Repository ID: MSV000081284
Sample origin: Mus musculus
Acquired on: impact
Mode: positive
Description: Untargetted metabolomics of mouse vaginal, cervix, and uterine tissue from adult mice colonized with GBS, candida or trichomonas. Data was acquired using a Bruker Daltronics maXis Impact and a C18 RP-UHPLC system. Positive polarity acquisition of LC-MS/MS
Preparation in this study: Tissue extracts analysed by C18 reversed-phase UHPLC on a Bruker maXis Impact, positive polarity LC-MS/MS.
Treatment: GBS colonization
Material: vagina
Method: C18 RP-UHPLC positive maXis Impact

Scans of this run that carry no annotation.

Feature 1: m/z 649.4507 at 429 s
strong (>30%): 184.0734 649.4489
weak (<5%): 463.3017 646.3978 647.1882 647.4115 647.6996

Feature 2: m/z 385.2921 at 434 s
strong (>30%): 385.2930
medium (5-30%): 283.2635 284.2663 369.2076
weak (<5%): 297.8968 314.8797 332.8970 355.2184

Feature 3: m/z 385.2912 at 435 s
strong (>30%): 385.2925
medium (5-30%): 283.2634 314.8872
weak (<5%): 284.2713 332.8922 355.2112 369.2088

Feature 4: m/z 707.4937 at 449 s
strong (>30%): 707.4920
medium (5-30%): 184.0733 311.2944
weak (<5%): 185.0776 312.2913 628.2489

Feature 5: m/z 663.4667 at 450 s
strong (>30%): 663.4663
medium (5-30%): 184.0728
weak (<5%): 204.0329 311.2968 479.3382 572.2540

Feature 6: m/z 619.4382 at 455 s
strong (>30%): 540.0053 619.4389
medium (5-30%): 331.9531 393.9693 413.9768 415.9716 455.9872 475.9931 477.9883 540.2925 541.0077 558.0147
weak (<5%): 291.9358 311.9510 351.9626 353.9553 371.9662 373.9676 457.9828 478.9842 559.0170 616.1776

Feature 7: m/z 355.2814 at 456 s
strong (>30%): 355.2811
medium (5-30%): 83.0853 247.0890 303.1794 335.1880

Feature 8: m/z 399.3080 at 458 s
strong (>30%): 399.3082
medium (5-30%): 337.2056
weak (<5%): 86.0970 124.9987 154.9377 163.0164 172.9535 198.9662 231.0743 297.2809 307.1760 313.2048 319.1959 331.2137 335.1866 338.2111 339.2166 355.2171

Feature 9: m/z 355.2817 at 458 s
strong (>30%): 303.1857 355.2821
medium (5-30%): 184.0730 285.1750 304.1883 317.1768 321.1901 335.1888
weak (<5%): 95.0858 240.9217

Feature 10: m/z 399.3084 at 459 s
strong (>30%): 399.3084
medium (5-30%): 337.2052
weak (<5%): 86.0978 98.9842 124.9998 163.0156 172.9512 181.0234 184.0711 198.9684 231.0741 292.9011 311.1914 313.2079 319.1940 331.2182 338.2112 339.2173 343.1952 355.2182

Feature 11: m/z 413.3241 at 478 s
strong (>30%): 413.3239
medium (5-30%): 311.2949 337.2063 345.2121
weak (<5%): 86.0992 124.9989 163.0157 184.0740 198.9660 216.9785 264.2694 312.2955 339.2183 343.1904 357.2295 362.2585 362.7604 363.2191 367.1963 371.2652 371.7656 380.2694

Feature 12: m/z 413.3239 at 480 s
strong (>30%): 311.2946 413.3227
medium (5-30%): 312.2988 337.2034
weak (<5%): 184.0750 264.2710 362.2629 371.7639
